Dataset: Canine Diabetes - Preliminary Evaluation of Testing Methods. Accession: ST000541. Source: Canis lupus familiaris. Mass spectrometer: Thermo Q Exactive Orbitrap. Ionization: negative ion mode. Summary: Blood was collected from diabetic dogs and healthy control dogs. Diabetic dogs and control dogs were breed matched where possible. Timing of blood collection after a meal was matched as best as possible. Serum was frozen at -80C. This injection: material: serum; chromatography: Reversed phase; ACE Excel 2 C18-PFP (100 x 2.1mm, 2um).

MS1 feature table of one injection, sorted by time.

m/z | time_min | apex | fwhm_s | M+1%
254.9790 | 10.54 | 6.3e5 | 5 | 12
310.1635 | 10.54 | 1.6e5 | 2 | 14
168.0302 | 10.55 | 6.3e5 | 8 | 8
173.1182 | 10.55 | 1.3e5 | 2 | 12
257.1757 | 10.58 | 7.3e4 | 2 | -
98.0245 | 10.58 | 8.7e4 | 16 | -
449.2757 | 10.59 | 6.0e5 | 2 | 23
439.2468 | 10.59 | 1.9e5 | 2 | 24
183.1025 | 10.59 | 7.7e4 | 4 | 13
237.0226 | 10.60 | 1.4e5 | 11 | 13
227.1289 | 10.61 | 1.2e5 | 2 | 14
169.0870 | 10.64 | 1.3e5 | 3 | 10
187.0975 | 10.64 | 8.5e4 | 3 | 10
236.1291 | 10.65 | 7.7e4 | 3 | 13
566.2767 | 10.66 | 2.3e5 | 4 | 30
322.0808 | 10.68 | 8.3e4 | 2 | 18
293.1394 | 10.70 | 2.9e5 | 2 | 23
115.0400 | 10.70 | 1.0e5 | 2 | -
146.9660 | 10.71 | 1.1e5 | 45 | -
193.0253 | 10.71 | 8.1e4 | 2 | -
98.0245 | 10.73 | 7.7e4 | 44 | -
227.1288 | 10.73 | 1.6e5 | 2 | 13
225.1495 | 10.75 | 1.3e5 | 3 | 15
437.2155 | 10.76 | 1.1e5 | 2 | 27
566.2767 | 10.79 | 1.7e5 | 4 | 32
249.0225 | 10.81 | 1.3e5 | 6 | -
556.3252 | 10.81 | 1.6e5 | 2 | 27
197.9631 | 10.81 | 9.8e4 | 50 | -
309.1241 | 10.81 | 7.3e4 | 2 | 20
349.0386 | 10.82 | 9.1e4 | 4 | 20
169.0870 | 10.84 | 7.8e4 | 3 | 11
324.9033 | 10.85 | 1.1e5 | 4 | 11
265.0174 | 10.85 | 1.5e5 | 5 | 16
155.8611 | 10.87 | 1.0e5 | 2 | -
428.0846 | 10.87 | 1.4e5 | 3 | -
88.0036 | 10.87 | 9.1e4 | 35 | -
303.1343 | 10.87 | 7.7e4 | 2 | -
461.2869 | 10.88 | 3.9e5 | 2 | 24
229.1443 | 10.88 | 1.5e5 | 2 | -
551.2560 | 10.88 | 1.1e5 | 2 | 28
156.2694 | 10.88 | 9.6e4 | 3 | -
356.0126 | 10.88 | 8.6e4 | 2 | 10
545.2388 | 10.88 | 8.3e4 | 2 | -
333.1453 | 10.88 | 7.4e4 | 2 | -
360.0976 | 10.88 | 5.7e5 | 2 | 15
366.1142 | 10.88 | 5.4e5 | 3 | 14
315.1174 | 10.88 | 3.6e5 | 3 | 14
276.1449 | 10.88 | 3.3e5 | 2 | 12
326.1275 | 10.88 | 1.8e5 | 2 | 18
266.1163 | 10.88 | 1.7e5 | 2 | -
157.0639 | 10.88 | 1.6e5 | 2 | -
376.0694 | 10.88 | 1.5e5 | 2 | 16
84.0811 | 10.88 | 1.3e5 | 2 | -
314.1838 | 10.88 | 8.3e4 | 2 | -
328.1154 | 10.88 | 8.2e4 | 2 | -
251.0381 | 10.90 | 8.4e4 | 6 | -
375.1843 | 10.90 | 1.4e5 | 9 | 22
257.1756 | 10.90 | 9.0e4 | 2 | 16
263.0017 | 10.90 | 8.8e4 | 4 | -
187.1339 | 10.91 | 1.6e5 | 3 | 14
170.9442 | 10.91 | 7.9e4 | 31 | -
293.0125 | 10.92 | 1.3e5 | 5 | 15
309.1707 | 10.92 | 1.0e5 | 2 | 20
289.1057 | 10.93 | 9.0e4 | 2 | 13
248.9603 | 10.94 | 1.8e5 | 83 | -
365.2098 | 10.95 | 1.6e5 | 2 | 19
397.2205 | 10.95 | 3.9e5 | 2 | 20
166.0873 | 10.95 | 1.7e5 | 2 | 11
546.2968 | 10.95 | 7.4e4 | 2 | 31
180.9730 | 10.96 | 3.7e5 | 83 | -
341.1424 | 10.98 | 1.4e5 | 5 | -
229.1443 | 10.99 | 3.0e5 | 2 | 12
129.9758 | 10.99 | 2.0e5 | 31 | -
88.9877 | 10.99 | 2.0e5 | 1 | -
557.3289 | 11.00 | 3.0e5 | 2 | 20
395.1822 | 11.00 | 1.2e5 | 2 | 20
624.3128 | 11.00 | 9.7e4 | 2 | 29
197.9631 | 11.00 | 9.6e4 | 31 | -
88.9877 | 11.01 | 2.7e5 | 8 | -
104.9537 | 11.02 | 1.9e5 | 32 | -
119.9470 | 11.03 | 1.4e5 | 31 | -
93.0074 | 11.06 | 8.8e4 | 7 | -
439.2468 | 11.06 | 1.4e5 | 3 | 27
397.2206 | 11.07 | 4.0e5 | 2 | 22
365.2098 | 11.07 | 1.9e5 | 2 | 20
449.2757 | 11.08 | 3.8e5 | 4 | 23
93.0074 | 11.09 | 9.0e4 | 9 | -
180.0795 | 11.10 | 9.3e4 | 4 | -
179.0713 | 11.11 | 1.5e5 | 3 | -
180.8996 | 11.12 | 1.2e5 | 83 | -
146.9386 | 11.13 | 5.1e5 | 84 | -
307.1299 | 11.14 | 2.5e5 | 2 | 16
190.0509 | 11.14 | 1.0e5 | 2 | -
239.0596 | 11.16 | 2.2e5 | 3 | -
258.9156 | 11.16 | 9.7e4 | 83 | -
288.1452 | 11.18 | 3.1e5 | 2 | 15
214.0721 | 11.18 | 1.6e5 | 2 | 10
453.0183 | 11.18 | 8.4e4 | 2 | 18
237.0744 | 11.21 | 1.2e5 | 3 | -
125.0972 | 11.21 | 7.9e4 | 3 | -
